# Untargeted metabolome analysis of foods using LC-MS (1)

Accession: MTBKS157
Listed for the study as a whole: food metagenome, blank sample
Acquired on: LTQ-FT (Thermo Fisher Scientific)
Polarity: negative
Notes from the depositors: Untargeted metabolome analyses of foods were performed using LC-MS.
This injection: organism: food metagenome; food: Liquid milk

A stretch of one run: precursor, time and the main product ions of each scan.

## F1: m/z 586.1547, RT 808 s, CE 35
mass = np.array([224.1699, 240.0444, 288.0739, 304.2820, 344.3803, 360.1527, 373.2768, 376.0186, 378.1685, 396.1227, 411.9415, 421.8209, 427.4401, 436.7563, 471.5131, 482.2160, 525.9787, 569.1949])
rel_int = np.array([41, 36, 65, 20, 29, 19, 32, 23, 16, 94, 35, 35, 45, 100, 23, 39, 28, 32])

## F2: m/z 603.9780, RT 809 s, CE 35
mass = np.array([199.8020, 222.1539, 295.2369, 368.1309, 394.9371, 410.8531, 411.8479, 412.6618, 435.7066, 436.3910, 444.9326, 505.6089, 541.7007, 559.2571, 567.3956, 573.3998, 574.2895, 585.1709, 586.2659])
rel_int = np.array([11, 14, 7, 16, 7, 10, 78, 14, 100, 23, 20, 16, 17, 18, 29, 38, 4, 64, 74])

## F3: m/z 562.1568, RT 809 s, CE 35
mass = np.array([191.0573, 349.1289, 370.0880, 388.0986, 417.1480, 428.2601, 456.1641, 458.1035, 531.6494, 544.0173])
rel_int = np.array([100, 21, 25, 11, 38, 14, 22, 18, 22, 8])

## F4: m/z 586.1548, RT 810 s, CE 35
mass = np.array([261.8684, 304.0851, 305.8421, 308.9597, 318.0720, 346.1120, 348.0645, 378.2856, 396.1510, 397.0255, 423.9885, 436.3838, 450.4589, 453.2271, 457.2798, 482.1554, 488.5861, 496.0707, 526.1401, 567.7344, 568.7100])
rel_int = np.array([4, 100, 4, 5, 16, 9, 22, 29, 33, 20, 13, 8, 6, 4, 5, 33, 12, 13, 53, 10, 22])

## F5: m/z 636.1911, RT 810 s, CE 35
mass = np.array([191.0219, 444.0918, 445.7906, 500.0914, 521.1129, 564.9911, 617.6104])
rel_int = np.array([100, 8, 3, 5, 5, 9, 4])

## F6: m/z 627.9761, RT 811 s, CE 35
mass = np.array([265.1464, 321.1486, 346.0284, 360.3517, 409.4811, 436.2656, 438.4437, 476.1974, 524.3380, 537.9734, 584.3589, 591.9521, 609.6282])
rel_int = np.array([22, 11, 51, 100, 16, 46, 48, 62, 18, 46, 21, 46, 19])

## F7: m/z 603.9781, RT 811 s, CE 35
mass = np.array([321.0862, 354.1359, 367.8881, 399.9479, 400.9555, 411.9987, 429.2922, 436.0286, 487.4694, 499.9073, 515.0366, 516.1365, 559.5526, 584.8876, 585.9835])
rel_int = np.array([4, 3, 13, 4, 4, 37, 3, 100, 5, 3, 4, 6, 15, 5, 41])

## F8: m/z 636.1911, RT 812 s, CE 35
mass = np.array([191.0448, 382.6694, 443.1687, 444.0571])
rel_int = np.array([100, 14, 12, 61])

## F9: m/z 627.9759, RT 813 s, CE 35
mass = np.array([211.1399, 298.1904, 331.8671, 435.9909, 441.9835, 458.2366, 524.1834, 569.3281, 578.2535, 579.0291, 583.8219, 593.5688])
rel_int = np.array([18, 24, 22, 17, 38, 100, 21, 37, 13, 13, 34, 12])

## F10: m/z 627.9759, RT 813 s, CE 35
mass = np.array([222.9143, 270.1507, 273.1403, 299.9816, 307.0571, 368.1888, 385.2789, 437.0873, 460.6570, 465.1852, 483.3259, 497.5401, 514.7672, 524.6055, 547.9550, 549.3210, 611.4169, 612.3975])
rel_int = np.array([5, 6, 3, 4, 5, 4, 5, 100, 12, 6, 28, 6, 11, 3, 8, 4, 27, 7])

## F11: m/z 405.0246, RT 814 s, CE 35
mass = np.array([190.9455, 301.0317, 387.0145])
rel_int = np.array([100, 4, 19])

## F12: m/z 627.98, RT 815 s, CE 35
mass = np.array([346.1053, 391.9426, 435.9802, 438.1527, 494.0958, 523.9572, 609.9547])
rel_int = np.array([44, 11, 75, 16, 100, 11, 20])

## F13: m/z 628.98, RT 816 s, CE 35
mass = np.array([223.0810, 236.0844, 285.2897, 299.1170, 304.0967, 327.9940, 368.3624, 433.0988, 437.0340, 439.3206, 465.1763, 465.9579, 479.2219, 496.4097, 527.0700, 611.3235])
rel_int = np.array([10, 9, 4, 7, 27, 37, 20, 18, 100, 13, 24, 7, 13, 19, 5, 33])

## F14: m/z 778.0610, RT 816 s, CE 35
mass = np.array([319.1414, 415.4530, 436.0359, 522.9276, 560.0303, 586.2507, 679.9133])
rel_int = np.array([30, 38, 67, 100, 32, 44, 83])

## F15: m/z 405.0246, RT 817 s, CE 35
mass = np.array([190.9924, 301.0190, 387.0824])
rel_int = np.array([100, 4, 15])

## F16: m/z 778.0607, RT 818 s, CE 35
mass = np.array([409.1620, 435.9844, 585.0972, 585.9818, 740.0869, 759.3281])
rel_int = np.array([36, 24, 40, 100, 16, 23])

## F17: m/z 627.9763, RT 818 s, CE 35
mass = np.array([411.8659, 419.0946, 437.0535, 460.0784, 461.1806, 465.2440, 477.8077, 496.5416, 514.1722, 531.1548, 550.3475, 565.7486, 582.1330, 594.2744, 611.3810])
rel_int = np.array([15, 20, 100, 10, 50, 67, 24, 28, 13, 13, 7, 15, 12, 50, 10])

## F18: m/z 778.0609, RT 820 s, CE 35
mass = np.array([394.1802, 435.0024, 436.3156, 567.8192, 586.0479, 735.5831, 760.6110])
rel_int = np.array([25, 52, 94, 32, 100, 20, 65])

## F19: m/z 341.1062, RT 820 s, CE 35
mass = np.array([108.9492, 122.8576, 147.0816, 152.8688, 155.0799, 161.0084, 198.9319, 215.0887, 236.7892, 253.2830, 255.2839, 262.8779, 271.2604, 275.2403, 278.3248, 279.1883, 280.8273, 297.2079, 304.9084, 313.0142, 322.9988])
rel_int = np.array([6, 6, 4, 4, 4, 100, 4, 9, 13, 12, 3, 5, 3, 5, 5, 4, 4, 7, 10, 6, 58])

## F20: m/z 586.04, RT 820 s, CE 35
mass = np.array([199.9504, 257.9556, 285.9290, 287.9064, 290.0066, 304.0282, 317.8300, 334.1276, 378.1019, 396.0930, 424.0701, 436.1855, 466.0535, 482.0710, 496.0155, 526.1390, 568.1741])
rel_int = np.array([27, 4, 4, 6, 3, 71, 4, 8, 29, 53, 4, 11, 11, 35, 10, 100, 15])

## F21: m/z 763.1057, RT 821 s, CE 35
mass = np.array([421.1618, 511.9833, 570.8330, 589.1024, 664.7741, 718.4684, 730.7761])
rel_int = np.array([100, 15, 18, 43, 31, 31, 49])

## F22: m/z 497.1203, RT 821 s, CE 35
mass = np.array([155.0154, 316.2949, 351.0332, 390.9753, 393.0028, 432.8526, 435.1733, 437.1617, 453.1645, 454.1216, 461.2017, 478.5060])
rel_int = np.array([100, 6, 6, 3, 59, 4, 5, 6, 6, 5, 5, 11])

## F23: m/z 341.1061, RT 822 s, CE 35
mass = np.array([100.8689, 161.0593, 178.9550, 253.9667, 263.0713, 271.0889, 280.8449, 283.3195, 295.0261, 323.1382])
rel_int = np.array([3, 100, 17, 6, 5, 5, 6, 6, 8, 5])

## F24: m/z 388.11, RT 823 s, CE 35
mass = np.array([160.9811, 162.0152, 178.9963, 192.0154, 213.8450, 263.9902, 340.8499, 342.0688, 344.0129, 370.2390])
rel_int = np.array([56, 31, 8, 6, 3, 3, 30, 100, 11, 7])

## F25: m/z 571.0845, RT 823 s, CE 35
mass = np.array([191.0370, 228.9667, 390.9792, 409.0598, 492.9333, 511.0409])
rel_int = np.array([20, 100, 5, 20, 4, 19])

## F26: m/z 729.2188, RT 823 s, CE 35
mass = np.array([439.2445, 447.4659, 476.1699, 609.4361, 630.9352, 632.9115, 710.6662])
rel_int = np.array([81, 35, 65, 30, 48, 74, 100])

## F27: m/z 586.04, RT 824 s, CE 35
mass = np.array([199.9529, 257.9787, 262.1396, 288.1596, 304.0222, 317.9159, 334.0323, 378.1129, 396.2331, 424.1216, 436.2215, 466.0598, 482.1050, 495.9567, 526.0503, 568.0941])
rel_int = np.array([25, 3, 6, 11, 75, 3, 5, 22, 45, 5, 17, 8, 35, 11, 100, 18])

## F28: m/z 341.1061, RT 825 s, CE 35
mass = np.array([111.0340, 160.9548, 179.0026, 233.0076, 236.9840, 295.0851, 323.0242])
rel_int = np.array([5, 100, 16, 8, 4, 4, 17])

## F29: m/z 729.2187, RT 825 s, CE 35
mass = np.array([307.1992, 325.0262, 385.1375, 386.1361, 387.2018, 525.1366, 536.8605, 595.6022, 631.1469])
rel_int = np.array([8, 10, 13, 20, 100, 14, 9, 10, 88])

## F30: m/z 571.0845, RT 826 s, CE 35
mass = np.array([191.0172, 228.9621, 390.8777, 409.0869, 450.9745, 493.0068, 511.0491])
rel_int = np.array([18, 100, 6, 16, 5, 4, 18])

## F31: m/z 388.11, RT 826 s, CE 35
mass = np.array([161.0590, 162.0118, 179.0068, 180.0244, 281.9041, 326.0604, 341.1057, 342.0818, 343.8750, 370.1538])
rel_int = np.array([34, 35, 7, 4, 4, 4, 25, 100, 6, 3])

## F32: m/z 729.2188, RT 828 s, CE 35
mass = np.array([387.1737, 447.2217, 496.8989, 499.2044, 519.3045, 536.8568, 551.1907, 631.2209, 669.3646, 711.4045])
rel_int = np.array([100, 9, 14, 21, 12, 24, 8, 32, 33, 34])

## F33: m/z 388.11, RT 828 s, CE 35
mass = np.array([160.9707, 162.0330, 179.1430, 180.0450, 191.0145, 280.1882, 281.8005, 341.3366, 342.1196, 344.2655, 359.7481, 369.2968, 370.1792])
rel_int = np.array([49, 32, 6, 6, 5, 5, 11, 42, 100, 5, 4, 6, 8])

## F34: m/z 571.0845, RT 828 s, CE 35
mass = np.array([191.0129, 228.9454, 274.7856, 391.0193, 409.0637, 493.0115, 511.0274])
rel_int = np.array([20, 100, 4, 9, 20, 6, 20])

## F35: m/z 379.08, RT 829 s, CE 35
mass = np.array([142.9923, 160.9425, 161.9917, 163.0259, 178.9554, 180.0452, 341.0017])
rel_int = np.array([4, 100, 13, 3, 38, 6, 4])

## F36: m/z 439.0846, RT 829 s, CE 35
mass = np.array([160.9294, 178.9658, 191.0668, 200.8840, 203.0928, 216.7464, 229.1229, 231.0279, 246.9209, 259.2182, 277.1028, 302.1516, 314.7613, 315.9393, 317.0746, 331.8351, 334.1684, 335.0018, 341.1408, 351.1443, 353.1027, 365.1839, 379.1247, 393.0720, 393.8447, 394.8777, 403.2286, 419.9098, 421.1497])
rel_int = np.array([100, 53, 7, 9, 4, 4, 12, 5, 22, 6, 33, 5, 25, 15, 38, 22, 57, 78, 24, 49, 9, 12, 84, 40, 10, 30, 21, 31, 87])

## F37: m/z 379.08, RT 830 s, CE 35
mass = np.array([143.0301, 160.9595, 161.9985, 178.9976, 180.0580, 262.8225, 280.9379, 340.8895])
rel_int = np.array([4, 100, 14, 39, 7, 12, 4, 6])

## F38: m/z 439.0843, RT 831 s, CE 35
mass = np.array([142.9601, 161.0401, 173.0835, 179.0401, 246.9405, 257.9140, 277.1474, 291.9594, 316.9899, 319.0198, 333.1221, 333.9179, 334.9285, 340.8577, 348.2868, 349.9978, 376.0816, 377.0565, 379.1351, 389.7646, 392.4112, 393.1231, 420.9744])
rel_int = np.array([3, 100, 6, 17, 7, 6, 7, 6, 17, 6, 5, 8, 28, 6, 7, 4, 13, 7, 17, 5, 15, 12, 83])

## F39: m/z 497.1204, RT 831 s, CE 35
mass = np.array([155.0281, 365.0833, 377.2071, 392.9915, 399.1513, 409.9954, 416.8779, 419.0535, 435.0424, 453.3299, 461.0715, 479.0020])
rel_int = np.array([100, 3, 8, 31, 5, 4, 3, 3, 16, 3, 6, 5])

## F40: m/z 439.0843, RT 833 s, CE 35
mass = np.array([160.9893, 178.9475, 231.0229, 259.0823, 261.1223, 262.9414, 305.1505, 307.9993, 316.9572, 318.8302, 331.3846, 332.8621, 334.9441, 341.1393, 346.9116, 350.6516, 361.3659, 379.2144, 392.0225, 395.2752, 395.9520, 402.8988, 419.9982, 421.1645])
rel_int = np.array([73, 11, 10, 4, 5, 4, 6, 7, 33, 7, 3, 6, 45, 5, 4, 3, 5, 32, 4, 9, 4, 9, 17, 100])
